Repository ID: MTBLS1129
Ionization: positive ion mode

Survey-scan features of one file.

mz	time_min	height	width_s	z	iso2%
736.391	2.65	1.8e4	2	2	-
333.701	2.65	1.5e4	2	2	-
744.373	2.65	1.2e4	2	2	-
755.364	2.65	1.2e4	2	2	-
520.323	2.65	8.1e3	2	1	-
477.250	2.65	7.2e3	2	2	-
496.586	2.65	6.7e3	3	3	-
626.333	2.65	6.1e3	2	2	-
363.957	2.65	5.7e3	2	-	-
797.853	2.65	5.2e3	2	2	-
512.770	2.65	4.1e3	2	-	-
763.349	2.65	3.6e3	2	2	-
800.863	2.65	3.6e3	2	2	-
358.947	2.65	3.4e3	2	-	-
417.890	2.65	3.3e3	2	3	-
724.361	2.65	3.2e3	2	2	-
509.235	2.65	3.2e3	3	-	-
518.309	2.65	2.9e3	2	-	-
494.777	2.65	5.7e3	3	-	-
246.170	2.65	4.5e3	2	-	-
390.801	2.65	3.8e3	2	-	-
390.603	2.65	3.2e3	2	-	-
395.215	2.66	1.6e4	3	2	-
606.318	2.66	1.2e4	2	2	-
404.550	2.66	1.0e4	2	3	-
308.184	2.66	7.1e3	3	2	-
417.198	2.66	5.4e3	2	-	-
538.942	2.66	5.2e3	2	3	-
392.198	2.66	4.7e3	2	-	-
522.259	2.66	3.2e3	4	-	-
494.276	2.66	3.2e3	2	-	-
522.600	2.66	3.1e3	3	3	-
625.294	2.66	3.0e3	2	2	-
350.116	2.67	2.0e4	2	1	-
371.227	2.67	1.8e4	2	1	-
617.306	2.67	5.5e3	2	2	-
391.947	2.67	4.9e3	2	2	-
628.299	2.67	4.3e3	2	-	-
409.182	2.67	4.0e3	2	-	-
603.310	2.67	3.9e3	2	2	-
487.304	2.67	3.6e3	3	2	-
519.764	2.67	1.0e4	2	2	-
479.599	2.67	5.3e3	2	3	-
469.753	2.67	3.2e3	2	-	-
593.906	2.67	3.0e3	2	-	-
647.941	2.68	5.9e3	3	-	-
517.769	2.68	3.4e3	3	-	-
647.746	2.68	3.2e3	3	-	-
397.477	2.68	1.0e4	2	-	-
687.320	2.68	8.1e3	2	2	-
648.144	2.68	5.2e3	3	-	-
540.120	2.68	4.3e3	3	3	-
518.018	2.68	3.5e3	2	-	-
690.020	2.68	3.1e3	2	3	-
539.953	2.68	3.0e3	3	3	-
397.227	2.69	1.1e4	2	2	-
529.299	2.69	1.0e4	2	3	-
648.342	2.69	3.8e3	3	-	-
405.830	2.69	3.3e3	2	3	-
433.193	2.69	1.9e4	2	3	-
589.271	2.69	1.8e4	2	2	-
537.612	2.69	1.4e4	2	3	-
672.351	2.69	1.3e4	2	2	-
833.895	2.69	1.1e4	3	2	-
568.912	2.69	8.2e3	3	3	-
272.183	2.69	7.3e3	2	-	-
578.312	2.69	6.9e3	2	2	-
550.939	2.69	5.9e3	2	3	-
325.146	2.69	5.8e3	2	-	-
628.838	2.69	5.6e3	2	2	-
426.937	2.69	5.3e3	3	2	-
825.905	2.69	4.9e3	2	2	-
427.189	2.69	4.7e3	3	-	-
413.708	2.69	4.7e3	2	-	-
387.157	2.69	4.6e3	2	-	-
649.283	2.69	4.3e3	2	-	-
844.878	2.69	4.0e3	2	2	-
409.723	2.69	3.5e3	2	2	-
728.893	2.69	3.4e3	2	2	-
465.212	2.69	3.3e3	2	2	-
445.841	2.69	3.3e3	3	-	-
531.611	2.69	3.3e3	2	3	-
563.924	2.69	3.2e3	2	3	-
608.242	2.69	2.8e3	2	-	-
446.236	2.70	1.9e4	3	2	-
833.888	2.70	9.5e3	2	2	-
683.018	2.70	7.0e3	3	3	-
418.203	2.70	6.9e3	2	-	-
480.252	2.70	6.3e3	2	2	-
413.456	2.70	5.1e3	2	2	-
486.265	2.70	3.1e3	2	3	-
581.561	2.70	3.0e3	2	3	-
617.363	2.70	3.0e3	2	-	-
554.033	2.70	1.6e4	2	-	-
553.784	2.70	1.5e4	2	2	-
215.125	2.70	1.1e4	4	-	-
615.347	2.70	1.0e4	2	-	-
639.996	2.70	7.6e3	2	3	-
738.043	2.70	7.3e3	2	3	-
480.501	2.70	6.2e3	2	-	-
552.268	2.70	5.7e3	10	2	-
554.535	2.70	5.4e3	2	-	-
327.149	2.70	4.3e3	2	2	-
575.301	2.70	4.3e3	2	3	-
563.273	2.70	4.0e3	2	2	-
852.861	2.70	3.5e3	3	2	-
325.396	2.70	3.1e3	2	-	-
373.842	2.71	6.8e3	2	3	-
560.258	2.71	6.1e3	2	2	-
777.882	2.71	4.8e3	2	2	-
345.186	2.71	4.3e3	2	2	-
758.771	2.71	3.6e3	3	-	-
330.201	2.71	3.6e3	2	-	-
759.372	2.71	3.5e3	2	-	-
777.632	2.71	3.3e3	2	2	-
948.207	2.71	2.9e3	2	2	-
271.916	2.71	2.8e3	5	-	-
147.091	2.71	1.1e4	3	1	-
646.339	2.71	5.1e3	2	2	-
758.969	2.71	5.0e3	2	-	-
437.865	2.71	4.5e3	2	3	-
759.169	2.71	3.8e3	2	-	-
653.302	2.71	3.5e3	2	-	-
646.588	2.72	7.4e3	2	2	-
607.842	2.72	3.9e3	2	2	-
656.076	2.72	2.9e3	2	-	-
620.324	2.72	2.8e3	3	-	-
255.942	2.72	1.8e4	7	-	-
551.627	2.72	1.0e4	2	3	-
512.260	2.73	9.2e3	2	-	-
521.242	2.73	8.4e3	2	-	-
377.179	2.73	6.7e3	2	3	-
471.505	2.73	6.6e3	2	2	-
430.264	2.73	6.3e3	2	2	-
118.121	2.73	6.2e3	44	-	-
628.337	2.73	6.1e3	2	3	-
471.757	2.73	5.9e3	2	-	-
694.321	2.73	5.5e3	2	3	-
403.232	2.73	5.1e3	2	2	-
565.265	2.73	5.0e3	2	2	-
413.974	2.73	4.9e3	2	-	-
573.304	2.73	4.0e3	2	1	-
516.307	2.73	3.4e3	2	-	-
465.921	2.73	3.4e3	2	3	-
622.323	2.73	3.2e3	2	-	-
282.903	2.73	3.1e3	8	-	-
698.378	2.73	3.1e3	2	2	-
622.068	2.73	3.0e3	2	2	-
668.605	2.73	2.9e3	2	2	-
520.996	2.73	6.4e3	3	2	-
534.887	2.73	5.5e3	2	-	-
535.086	2.73	4.8e3	2	-	-
668.357	2.73	3.6e3	3	2	-
622.801	2.74	1.0e4	2	2	-
505.932	2.74	6.3e3	2	3	-
395.709	2.74	5.9e3	3	2	-
534.686	2.74	4.5e3	2	-	-
414.223	2.74	4.0e3	3	-	-
591.809	2.74	1.8e4	2	2	-
585.267	2.74	8.1e3	2	2	-
407.524	2.74	6.5e3	2	3	-
610.783	2.74	3.8e3	2	2	-
490.776	2.74	3.6e3	2	2	-
670.843	2.75	1.9e4	2	2	-
460.214	2.75	9.7e3	2	3	-
568.948	2.75	6.4e3	2	3	-
833.943	2.75	6.2e3	2	2	-
456.686	2.75	6.1e3	2	2	-
874.414	2.75	5.7e3	2	1	-
689.818	2.75	4.4e3	2	2	-
426.961	2.75	4.0e3	2	2	-
427.212	2.75	4.0e3	2	-	-
701.334	2.75	3.4e3	2	2	-
448.565	2.75	3.2e3	2	-	-
540.801	2.75	3.0e3	2	-	-
415.253	2.75	1.2e4	2	-	-
538.784	2.75	3.9e3	2	-	-
453.207	2.75	3.7e3	2	-	-
548.291	2.75	3.6e3	3	2	-
345.414	2.75	3.2e3	2	-	-
400.772	2.76	5.5e3	2	2	-
365.867	2.76	3.9e3	2	3	-
538.530	2.76	3.5e3	2	2	-
599.389	2.76	2.1e4	2	1	-
343.538	2.76	1.4e4	2	3	-
300.197	2.76	7.7e3	3	2	-
514.804	2.76	6.8e3	2	2	-
263.138	2.76	4.4e3	2	-	-
360.237	2.76	3.8e3	3	-	-
566.830	2.76	2.8e3	2	2	-
343.128	2.77	1.7e4	2	-	-
536.800	2.77	2.9e3	2	-	-
525.865	2.77	2.9e3	2	-	-
389.733	2.78	3.6e3	2	-	-
403.250	2.78	3.0e3	3	-	-
519.305	2.78	3.0e3	2	3	-
657.083	2.78	3.0e3	2	-	-
345.693	2.78	3.0e3	2	-	-
277.802	2.78	1.7e4	2	3	-
680.359	2.78	1.6e4	2	1	-
397.431	2.78	1.3e4	2	-	-
356.684	2.78	1.1e4	2	2	-
593.329	2.78	9.6e3	2	1	-
502.265	2.78	9.6e3	2	3	-
408.211	2.78	6.4e3	2	1	-
446.261	2.78	6.3e3	2	-	-
511.296	2.78	3.8e3	2	-	-
752.888	2.78	3.8e3	2	2	-
815.429	2.78	3.7e3	2	-	-
375.656	2.78	3.5e3	2	-	-
663.885	2.79	1.1e4	2	2	-
443.623	2.79	7.7e3	2	-	-
554.279	2.79	4.4e3	3	2	-
554.031	2.79	3.7e3	3	2	-
442.926	2.79	1.9e4	2	2	-
443.825	2.79	5.4e3	3	-	-
706.393	2.79	5.2e3	2	1	-
455.574	2.79	4.3e3	3	3	-
372.675	2.79	4.1e3	2	2	-
369.857	2.79	3.6e3	2	-	-
644.989	2.79	3.5e3	2	3	-
441.787	2.79	3.1e3	2	2	-
615.299	2.80	9.2e3	2	2	-
597.052	2.80	4.2e3	2	2	-
544.622	2.80	3.5e3	3	3	-
577.534	2.80	3.3e3	2	-	-
597.305	2.80	5.8e3	3	2	-
568.047	2.80	5.1e3	2	2	-
617.958	2.80	5.1e3	3	-	-
756.723	2.80	5.1e3	2	3	-
567.794	2.80	4.6e3	2	2	-
451.222	2.80	4.3e3	2	-	-
537.285	2.80	3.4e3	2	-	-
590.033	2.80	2.9e3	2	-	-
443.601	2.81	8.3e3	2	-	-
520.257	2.81	8.0e3	2	2	-
462.254	2.81	7.5e3	2	-	-
347.173	2.81	7.3e3	2	3	-
447.750	2.81	7.0e3	3	1	-
522.632	2.81	3.8e3	2	3	-
512.273	2.81	3.8e3	2	-	-
525.776	2.81	3.4e3	2	-	-
525.527	2.81	3.1e3	2	-	-
741.347	2.81	3.0e3	3	-	-
700.368	2.81	2.9e3	2	1	-
794.936	2.81	2.9e3	3	-	-
529.963	2.81	6.2e3	3	-	-
530.251	2.81	3.9e3	3	2	-
618.291	2.82	8.2e3	3	-	-
618.119	2.82	7.2e3	3	3	-
741.745	2.82	6.2e3	3	-	-
741.544	2.82	5.8e3	3	-	-
530.108	2.82	5.6e3	3	-	-
741.946	2.82	5.2e3	3	-	-
405.189	2.82	3.3e3	3	-	-
772.419	2.82	9.7e3	3	1	-
771.422	2.82	6.8e3	2	-	-
405.685	2.82	6.1e3	3	2	-
282.907	2.82	3.4e3	11	-	-
578.304	2.82	3.4e3	2	3	-
270.794	2.82	2.9e3	2	-	-
620.784	2.83	4.7e3	2	2	-
556.688	2.83	3.6e3	3	-	-
497.233	2.83	2.9e3	2	-	-
778.958	2.83	2.8e3	3	-	-
682.363	2.84	1.0e4	2	2	-
766.885	2.84	6.7e3	2	2	-
459.278	2.84	5.9e3	2	1	-
529.332	2.84	5.2e3	2	-	-
649.302	2.84	4.5e3	3	-	-
646.843	2.84	4.4e3	2	2	-
576.623	2.84	4.4e3	2	3	-
561.328	2.84	4.3e3	2	1	-
758.899	2.84	4.0e3	3	2	-
649.132	2.84	3.7e3	3	3	-
556.544	2.84	3.5e3	3	-	-
512.607	2.84	3.3e3	3	-	-
596.323	2.84	3.1e3	1	2	-
511.593	2.84	1.6e4	2	3	-
538.333	2.84	1.1e4	2	-	-
384.200	2.84	5.8e3	2	-	-
492.939	2.84	4.8e3	2	3	-
528.268	2.84	3.6e3	2	2	-
383.948	2.85	6.1e3	3	2	-
441.269	2.85	5.0e3	2	2	-
703.849	2.85	3.4e3	2	2	-
586.314	2.85	3.3e3	2	-	-
376.560	2.85	8.0e3	3	3	-
564.339	2.85	6.8e3	3	2	-
513.609	2.85	5.9e3	2	3	-
575.327	2.85	5.5e3	2	2	-
718.159	2.86	5.0e3	3	-	-
717.991	2.86	3.8e3	3	3	-
416.224	2.86	3.1e3	2	-	-
615.711	2.86	2.9e3	3	-	-
523.588	2.86	6.6e3	2	-	-
493.914	2.86	3.9e3	2	3	-
718.490	2.86	3.1e3	3	-	-
615.850	2.86	2.9e3	3	-	-
541.753	2.86	2.8e3	3	-	-
554.264	2.87	1.4e4	2	3	-
491.503	2.87	1.4e4	2	-	-
765.904	2.87	8.3e3	2	2	-
579.590	2.87	6.0e3	2	3	-
565.603	2.87	5.9e3	2	-	-
481.221	2.87	5.4e3	2	-	-
434.946	2.87	4.0e3	2	2	-
333.797	2.87	3.7e3	2	3	-
392.943	2.87	3.5e3	2	-	-
500.692	2.87	3.3e3	1	-	-
492.006	2.87	3.3e3	2	-	-
830.888	2.87	3.0e3	2	2	-
452.249	2.87	1.6e4	2	2	-
469.750	2.87	1.6e4	2	-	-
469.499	2.87	1.5e4	2	2	-
491.251	2.87	1.2e4	2	2	-
625.663	2.87	8.6e3	2	3	-
566.281	2.87	7.4e3	3	-	-
961.428	2.87	5.8e3	2	1	-
470.252	2.87	4.2e3	2	-	-
654.665	2.87	4.0e3	2	3	-
436.662	2.87	3.6e3	2	-	-
777.870	2.87	3.3e3	4	2	-
636.333	2.87	3.0e3	2	-	-
804.365	2.88	1.8e4	2	2	-
623.063	2.88	1.4e4	2	2	-
549.230	2.88	1.1e4	2	3	-
796.381	2.88	1.0e4	3	2	-
622.810	2.88	9.6e3	2	2	-
531.255	2.88	7.9e3	3	3	-
823.337	2.88	7.0e3	2	2	-
322.351	2.88	5.8e3	2	-	-
565.784	2.88	5.7e3	3	-	-
403.440	2.88	5.5e3	2	-	-
815.355	2.88	5.4e3	2	2	-
412.174	2.88	5.3e3	2	2	-
398.944	2.88	5.2e3	2	2	-
412.424	2.88	4.5e3	2	-	-
543.903	2.88	4.1e3	2	3	-
632.300	2.88	4.0e3	2	2	-
541.903	2.88	3.9e3	2	3	-
663.833	2.88	3.5e3	2	-	-
830.078	2.88	3.5e3	2	3	-
406.680	2.88	3.0e3	2	2	-
501.603	2.88	3.0e3	2	3	-
487.555	2.88	2.9e3	3	3	-
454.236	2.88	2.8e3	2	3	-
520.803	2.89	1.4e4	2	2	-
499.597	2.89	6.8e3	2	3	-
566.036	2.89	6.6e3	2	-	-
398.691	2.89	5.4e3	2	2	-
442.557	2.89	5.1e3	3	3	-
322.552	2.89	4.9e3	2	-	-
768.848	2.89	4.5e3	2	2	-
748.892	2.89	4.3e3	2	2	-
754.044	2.89	3.6e3	3	3	-
594.802	2.89	3.1e3	2	-	-
335.875	2.89	3.1e3	2	-	-
575.274	2.89	2.8e3	2	-	-
671.937	2.89	3.0e3	3	-	-
671.738	2.89	3.0e3	2	-	-
585.284	2.89	2.9e3	2	2	-
562.625	2.90	9.1e3	2	3	-
519.255	2.90	3.0e3	2	-	-
500.280	2.90	1.2e4	2	2	-
513.600	2.90	1.0e4	2	3	-
769.892	2.90	6.9e3	2	2	-
504.088	2.90	5.1e3	3	-	-
629.608	2.90	4.7e3	3	2	-
503.688	2.90	4.5e3	3	-	-
629.354	2.90	3.4e3	3	2	-
407.705	2.90	3.3e3	2	-	-
706.871	2.90	3.1e3	3	2	-
742.867	2.90	3.0e3	2	2	-
346.505	2.90	2.9e3	2	3	-
525.284	2.91	1.7e4	2	-	-
503.888	2.91	6.4e3	3	-	-
445.007	2.91	4.5e3	2	2	-
445.256	2.91	4.3e3	2	-	-
503.306	2.91	3.8e3	3	-	-
407.453	2.91	3.2e3	2	2	-
504.294	2.91	3.1e3	3	-	-
583.793	2.91	2.2e4	3	2	-
777.719	2.91	8.3e3	3	3	-
438.587	2.91	5.2e3	2	3	-
553.326	2.91	4.9e3	2	2	-
593.028	2.91	4.8e3	2	2	-
657.375	2.91	4.7e3	2	2	-
467.238	2.91	2.9e3	3	-	-
583.544	2.92	1.7e4	2	2	-
423.257	2.92	1.6e4	2	2	-
626.828	2.92	5.0e3	2	2	-
593.280	2.92	4.9e3	2	2	-
442.231	2.92	3.6e3	2	2	-
790.367	2.92	3.5e3	2	3	-
494.276	2.92	8.3e3	2	2	-
329.854	2.92	5.1e3	2	3	-
471.259	2.93	2.2e4	3	-	-
471.009	2.93	2.0e4	3	2	-
471.508	2.93	1.2e4	3	-	-
